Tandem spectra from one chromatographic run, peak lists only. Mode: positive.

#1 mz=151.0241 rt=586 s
67.0548=54 | 81.0705=45 | 87.0951=25 | 93.0707=36 | 95.0859=93 | 105.0700=40 | 109.0651=74 | 109.1016=51 | 123.0808=34 | 128.0196=61 | 133.1018=35 | 151.0246=100

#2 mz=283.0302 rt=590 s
57.0705=5 | 59.9277=4 | 81.0703=5 | 92.8645=4 | 106.0500=4 | 113.0602=4 | 146.8303=4 | 266.9994=15 | 268.9777=100

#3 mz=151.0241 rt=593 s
67.0548=61 | 79.0548=40 | 81.0703=83 | 93.0703=54 | 95.0494=36 | 95.0858=100 | 105.0033=42 | 105.0702=97 | 107.0855=62 | 108.0876=35 | 109.0652=75 | 109.1012=55 | 123.0810=46 | 128.0193=54 | 133.1003=42 | 146.0300=40 | 151.0241=74

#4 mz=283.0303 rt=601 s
57.0704=4 | 69.0702=4 | 73.0861=4 | 83.0860=5 | 134.0756=3 | 219.0410=15 | 266.9986=12 | 268.9776=100

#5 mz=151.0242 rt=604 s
67.0549=32 | 79.0544=35 | 81.0703=61 | 91.0545=31 | 93.0703=35 | 95.0859=81 | 105.0698=55 | 107.0862=36 | 109.0649=63 | 109.1015=56 | 123.1173=35 | 128.0194=72 | 133.0641=31 | 151.0243=100

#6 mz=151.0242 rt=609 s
67.0547=59 | 81.0704=100 | 95.0863=65 | 97.0239=30 | 100.0248=43 | 105.0702=69 | 109.0651=64 | 109.1012=46 | 123.0805=57 | 123.1159=37 | 128.0195=87 | 151.0240=96

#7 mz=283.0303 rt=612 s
81.0703=6 | 82.8954=4 | 103.9041=4 | 229.1575=4 | 266.9981=14 | 268.9778=100

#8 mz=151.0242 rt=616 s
81.0707=41 | 95.0860=86 | 100.0247=28 | 109.0648=43 | 109.1017=25 | 123.0803=39 | 128.0194=49 | 151.0242=100

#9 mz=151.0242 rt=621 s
59.9013=26 | 67.0546=40 | 68.9355=28 | 81.0704=80 | 93.0702=33 | 93.8866=26 | 95.0858=100 | 105.0703=61 | 107.0854=45 | 109.0646=69 | 123.0804=67 | 128.0190=67 | 141.9528=32 | 151.0240=96

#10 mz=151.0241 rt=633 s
67.0548=100 | 81.0703=94 | 91.0545=45 | 95.0497=47 | 95.0859=74 | 105.0039=28 | 105.0702=86 | 107.0857=38 | 107.9390=32 | 109.0650=55 | 109.1013=38 | 123.0805=63 | 123.1171=51 | 128.0194=65 | 133.1014=58 | 151.0241=94

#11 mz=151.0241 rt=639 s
67.0548=47 | 79.0545=38 | 81.0701=76 | 95.0858=92 | 107.0853=43 | 109.0649=59 | 109.1015=49 | 123.0809=41 | 128.0190=70 | 133.1006=38 | 151.0241=100

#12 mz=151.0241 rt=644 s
67.0549=72 | 81.0704=76 | 91.0544=30 | 95.0497=37 | 95.0859=100 | 107.0857=32 | 109.0650=51 | 109.1013=50 | 123.0807=42 | 128.0193=72 | 133.1011=30 | 151.0242=98

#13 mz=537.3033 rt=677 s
58.8979=5 | 217.1194=10 | 217.1446=18 | 303.3189=7 | 537.3035=100

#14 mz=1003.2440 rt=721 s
73.0475=13 | 91.0577=21 | 371.9125=5 | 524.0004=5 | 605.0980=6 | 615.0167=6 | 1003.2452=100

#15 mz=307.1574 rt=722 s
97.9874=5 | 197.0116=27 | 198.9904=22 | 210.9913=9 | 213.0064=42 | 214.9856=42 | 222.0153=6 | 224.2132=6 | 225.0428=21 | 229.0013=100 | 230.9813=7 | 232.9966=17 | 239.0573=11 | 241.0383=19 | 247.0120=24 | 248.9916=7 | 255.0539=9 | 257.0321=13 | 262.0898=5 | 275.0447=6 | 296.3236=5 | 307.1561=12

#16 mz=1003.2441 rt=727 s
73.0475=13 | 91.0578=16 | 93.0547=5 | 116.0814=3 | 149.9606=3 | 166.8238=4 | 167.0551=4 | 285.0070=4 | 357.0693=4 | 1003.2446=100

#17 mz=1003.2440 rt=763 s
73.0473=15 | 91.0577=19 | 156.9560=8 | 192.8054=6 | 224.2276=8 | 285.0089=10 | 299.0615=6 | 300.0628=11 | 751.1370=7 | 889.9091=7 | 1003.2421=100

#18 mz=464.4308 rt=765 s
57.0705=8 | 74.0970=100 | 216.7925=38 | 274.7320=5 | 303.3241=11

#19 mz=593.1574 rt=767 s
65.9180=12 | 73.0473=35 | 83.0860=13 | 91.0578=54 | 95.0852=13 | 167.0558=11 | 224.2108=13 | 224.2328=15 | 239.0931=14 | 285.0090=28 | 355.0703=14 | 460.2251=34 | 461.2323=19 | 511.7657=12 | 533.2544=100

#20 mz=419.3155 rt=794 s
57.0706=55 | 71.0862=100 | 85.1018=46 | 149.0235=84 | 303.3309=22

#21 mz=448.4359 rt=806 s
57.0707=9 | 74.0970=100 | 91.0579=10 | 212.7519=4 | 217.8729=21 | 303.3300=8

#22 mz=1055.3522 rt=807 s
74.0970=100 | 90.9998=4 | 216.7555=7 | 303.3338=10 | 654.7462=6

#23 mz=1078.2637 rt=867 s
156.9242=6 | 236.9809=6 | 303.3303=9 | 494.8484=6 | 705.1999=5 | 980.8725=6 | 1078.2648=100

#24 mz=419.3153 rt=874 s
57.0706=42 | 71.0862=81 | 83.8650=5 | 85.1017=36 | 149.0234=100 | 180.0686=4 | 408.2651=4

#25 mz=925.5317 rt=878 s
73.0475=5 | 91.0577=6 | 225.0420=4 | 285.0085=4 | 414.1675=12 | 442.1994=11 | 443.2069=18 | 458.1576=6 | 469.1900=14 | 487.2001=22 | 513.1764=6 | 516.2388=20 | 525.2133=23 | 526.2155=9 | 543.2218=28 | 555.1870=3 | 560.2266=100 | 586.2036=3 | 587.2166=4 | 601.2278=16 | 602.2328=8 | 603.2571=4 | 629.2236=28

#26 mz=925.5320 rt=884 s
91.0575=6 | 181.7798=4 | 207.1747=3 | 216.9429=23 | 285.0052=4 | 299.0589=5 | 303.3434=4 | 316.2605=4 | 359.0294=4 | 414.1678=15 | 442.2003=13 | 443.2093=23 | 458.1584=6 | 469.1854=17 | 479.0135=4 | 484.2207=4 | 487.1981=23 | 513.1782=9 | 516.2384=18 | 525.2139=29 | 526.2135=15 | 543.2253=32 | 544.2229=6 | 560.2271=100 | 601.2287=18 | 602.2326=11 | 619.2356=5 | 629.2205=35

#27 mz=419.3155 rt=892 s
57.0705=53 | 60.9113=6 | 71.0862=100 | 85.1017=46 | 108.0177=5 | 149.0234=94 | 224.0537=6 | 225.2616=8 | 293.9644=7

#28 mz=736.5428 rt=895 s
57.0706=12 | 74.0970=100 | 217.0803=18 | 222.7666=3 | 303.3332=6 | 383.1382=4 | 439.2034=7 | 495.2648=7 | 551.3253=4 | 607.3985=5

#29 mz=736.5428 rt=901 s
57.0706=12 | 74.0970=100 | 383.1399=4 | 439.2025=6 | 495.2668=11 | 551.3266=7 | 607.3884=4

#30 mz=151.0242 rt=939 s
60.9433=28 | 67.0547=32 | 75.0267=32 | 81.0701=35 | 100.0244=56 | 109.0650=33 | 109.9034=37 | 118.0349=39 | 123.9641=37 | 128.0192=100 | 146.0296=36 | 151.0239=64

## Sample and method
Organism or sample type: Nostoc sp. PCC 7120
Acquired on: Q Exactive HF
Preparation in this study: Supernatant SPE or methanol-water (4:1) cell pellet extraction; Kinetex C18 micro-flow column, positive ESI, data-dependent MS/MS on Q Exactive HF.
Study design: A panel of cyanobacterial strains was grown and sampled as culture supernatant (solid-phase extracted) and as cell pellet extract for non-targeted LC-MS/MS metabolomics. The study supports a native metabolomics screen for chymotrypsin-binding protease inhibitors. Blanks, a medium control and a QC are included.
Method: C18 reverse phase, positive ESI, Q Exactive HF
Material: culture supernatant (SPE)
Extract: solid-phase extraction of supernatant
Data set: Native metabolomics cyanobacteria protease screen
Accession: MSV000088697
